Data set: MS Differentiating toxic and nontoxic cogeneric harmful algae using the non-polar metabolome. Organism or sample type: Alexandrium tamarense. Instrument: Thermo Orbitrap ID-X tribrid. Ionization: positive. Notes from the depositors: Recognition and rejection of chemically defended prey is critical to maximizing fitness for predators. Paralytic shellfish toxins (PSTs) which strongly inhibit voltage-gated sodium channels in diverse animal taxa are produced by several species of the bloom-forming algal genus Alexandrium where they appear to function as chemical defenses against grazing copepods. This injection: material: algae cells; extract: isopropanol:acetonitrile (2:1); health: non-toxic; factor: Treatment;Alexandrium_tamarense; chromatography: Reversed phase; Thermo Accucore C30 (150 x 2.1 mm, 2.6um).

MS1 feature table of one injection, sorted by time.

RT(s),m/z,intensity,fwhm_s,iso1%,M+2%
200,855.594,1.7e6,3,-,-
200,1447.958,1.2e6,5,34,-
200,736.513,7.9e5,3,-,-
201,740.531,2.6e6,4,48,-
201,834.540,2.4e6,4,54,-
201,816.599,1.7e6,6,69,-
201,652.494,1.0e6,3,40,-
201,1010.729,3.4e5,3,-,-
202,629.418,1.1e6,3,37,-
202,816.562,1.0e6,3,38,-
202,745.487,8.9e5,3,40,-
202,478.389,5.9e5,2,-,-
202,928.600,5.8e5,5,70,-
202,824.646,9.3e5,3,39,-
202,405.213,8.2e5,12,-,-
202,536.588,6.7e5,4,-,-
202,932.646,4.3e5,3,-,-
202,413.266,3.3e5,8,-,-
203,836.604,8.6e5,3,62,-
203,814.583,4.5e5,4,47,-
203,712.572,4.3e5,5,-,-
203,416.373,3.6e5,3,-,-
203,811.497,2.3e6,4,52,12
203,834.573,7.7e5,4,39,-
203,1068.668,7.4e5,4,61,24
203,833.479,5.3e5,5,66,-
204,470.504,2.1e6,5,34,-
204,562.504,1.4e6,4,30,-
204,604.551,6.9e5,3,46,-
204,954.615,6.7e5,4,58,-
204,1185.923,6.4e5,3,80,-
204,1595.049,3.9e5,2,68,-
204,1020.714,3.4e5,3,-,-
204,512.551,5.3e5,4,44,-
205,854.584,2.3e6,3,47,-
205,1212.213,2.3e6,3,83,39
205,880.928,1.7e6,4,-,-
205,881.932,1.6e6,3,26,-
205,539.428,1.0e6,4,32,-
205,1190.231,6.0e5,2,42,-
205,894.944,5.5e5,3,44,-
205,977.840,5.1e5,3,66,-
205,629.475,3.6e5,5,-,-
205,684.541,3.5e5,5,-,-
205,442.473,3.2e6,6,34,7
205,441.453,2.4e6,6,32,-
205,748.572,1.4e6,6,46,15
205,758.557,5.2e5,5,46,-
205,616.461,4.7e5,4,-,-
205,859.539,4.6e5,4,34,-
205,835.641,3.7e5,3,55,-
206,787.693,1.0e6,7,68,-
206,576.483,6.0e5,4,39,-
206,455.468,5.8e5,5,28,-
206,863.599,3.4e5,5,-,-
207,1256.736,1.6e6,4,58,24
207,1261.692,4.1e5,3,61,-
207,832.557,1.3e6,4,68,18
208,884.555,1.2e6,7,54,22
208,780.620,1.1e6,3,57,13
208,871.533,6.8e5,2,59,-
208,670.504,4.0e5,4,33,-
208,780.599,1.8e6,3,45,18
208,391.284,1.6e6,7,26,-
208,814.619,9.9e5,4,-,-
208,436.342,6.5e5,4,29,-
208,650.536,6.1e5,4,-,-
208,811.461,5.9e5,2,61,-
208,492.405,3.6e5,10,-,-
209,866.578,2.3e6,4,65,19
209,654.509,8.8e5,4,51,-
209,371.316,7.4e5,8,-,-
209,922.677,5.8e5,6,-,-
209,950.672,5.6e5,3,67,-
209,894.609,4.0e5,4,55,-
209,691.534,3.2e5,6,-,-
209,943.662,1.3e6,4,60,22
209,856.630,6.5e5,4,58,-
209,1164.723,5.8e5,6,72,27
209,876.656,4.7e5,4,53,-
209,791.485,3.5e5,5,-,-
209,1588.548,3.3e5,4,-,-
210,1568.041,1.7e6,4,84,54
210,724.573,9.4e5,4,35,-
210,788.526,6.3e5,4,-,-
210,624.462,4.9e5,4,50,-
210,523.472,4.2e5,4,41,-
210,810.573,3.6e5,3,49,-
210,1551.014,3.1e6,4,80,44
210,787.523,3.0e6,4,16,-
210,1585.569,2.9e6,3,187,-
210,812.556,1.8e6,6,45,15
210,837.583,1.3e6,6,60,18
210,678.509,8.6e5,4,41,-
210,854.602,7.2e5,4,51,18
210,868.618,4.6e5,5,81,-
210,605.478,4.4e5,6,47,-
210,703.511,4.3e5,3,39,-
210,1976.825,3.4e5,4,196,-
211,852.635,9.5e5,4,49,-
211,690.530,6.8e5,7,-,-
211,447.347,4.8e5,4,39,-
211,884.661,3.6e5,4,-,-
211,789.479,3.1e6,6,40,-
211,792.562,2.6e6,4,61,-
211,752.568,1.4e6,3,-,-
211,766.547,1.1e6,4,-,-
211,938.708,5.3e5,8,62,-
211,446.818,4.3e5,4,-,-
211,1590.023,3.5e5,5,110,56
212,858.646,9.4e5,4,54,23
212,622.504,5.3e5,3,-,-
212,485.523,4.9e5,3,-,-
212,851.599,4.6e5,3,-,-
212,923.680,3.2e5,5,-,-
213,848.580,5.5e5,2,-,-
213,930.615,8.9e5,4,-,-
213,801.608,7.1e5,3,-,-
214,873.628,5.9e5,4,-,-
214,842.578,2.2e6,4,76,-
214,770.593,8.9e5,4,-,-
215,813.607,1.7e6,3,-,-
215,173.448,1.6e6,4,-,-
215,858.573,1.2e6,3,77,-
215,807.574,1.1e6,3,-,-
215,1851.244,6.5e5,3,-,-
215,767.541,6.4e5,3,-,-
215,203.780,6.3e5,4,-,-
215,1674.236,2.4e6,3,123,75
215,173.449,2.4e6,5,-,-
215,872.624,1.4e6,6,-,-
215,736.594,1.1e6,6,-,-
216,808.049,1.3e6,4,-,-
216,809.038,8.8e5,6,-,-
216,822.286,8.6e5,4,-,-
216,1783.913,6.0e5,4,-,-
216,490.447,2.6e6,5,38,-
216,812.604,1.6e6,9,-,-
216,869.600,1.6e6,6,-,-
216,821.270,1.5e6,4,-,-
216,1099.639,7.7e5,4,-,-
217,905.515,8.6e5,5,-,-
218,907.558,8.2e5,3,-,-
218,604.461,4.4e5,3,-,-
218,531.408,2.9e6,4,-,-
218,770.578,2.5e6,3,48,17
218,654.509,6.0e5,3,-,-
218,1472.014,5.3e5,2,-,-
218,937.590,4.0e5,3,-,-
219,774.549,2.3e6,4,48,17
219,1495.085,1.8e6,3,94,53
219,576.466,1.4e6,4,39,-
219,553.390,7.4e5,3,-,-
219,698.499,1.6e6,3,45,-
219,618.513,1.1e6,3,-,-
219,889.576,1.0e6,5,58,18
219,939.512,7.3e5,4,-,-
219,907.608,6.5e5,3,37,-
219,632.528,5.7e5,4,-,-
219,912.653,3.4e5,3,-,-
220,726.531,1.1e6,4,44,-
220,795.573,1.1e6,4,44,-
220,456.441,7.2e5,4,36,-
220,768.578,6.2e5,4,70,-
220,852.603,6.2e5,6,35,-
220,936.587,4.8e5,3,-,-
220,411.383,4.0e5,3,-,-
220,941.691,3.7e5,7,40,-
220,624.462,3.4e5,4,-,-
220,1036.618,3.3e5,2,-,-
220,786.624,3.0e6,4,55,16
220,657.449,7.7e5,4,52,-
220,680.525,6.2e5,4,54,-
220,782.593,3.5e5,3,51,-
221,652.494,3.1e6,4,49,11
221,892.593,5.4e5,3,46,26
221,423.431,4.3e5,6,28,-
221,800.604,2.3e6,3,-,-
221,391.284,1.3e6,12,27,-
221,692.567,1.1e6,4,40,11
221,851.599,9.0e5,6,-,-
221,849.584,7.5e5,7,41,-
221,411.431,6.6e5,4,29,-
221,664.494,6.0e5,4,42,-
221,940.687,4.6e5,9,-,-
221,686.572,4.3e5,3,54,-
221,1232.736,4.2e5,4,53,28
221,897.549,3.5e5,4,-,-
221,498.536,3.3e5,4,33,-
222,478.389,8.6e5,7,28,-
222,740.604,4.9e5,4,50,13
222,492.405,4.2e5,7,-,-
222,956.631,3.4e5,4,76,-
222,865.638,9.0e5,4,54,17
222,1015.600,6.2e5,3,62,28
222,697.423,4.9e5,4,43,-
223,436.342,1.2e6,10,34,-
223,405.213,7.6e5,10,-,-
223,413.266,5.4e5,9,-,-
223,1339.908,4.5e5,3,88,45
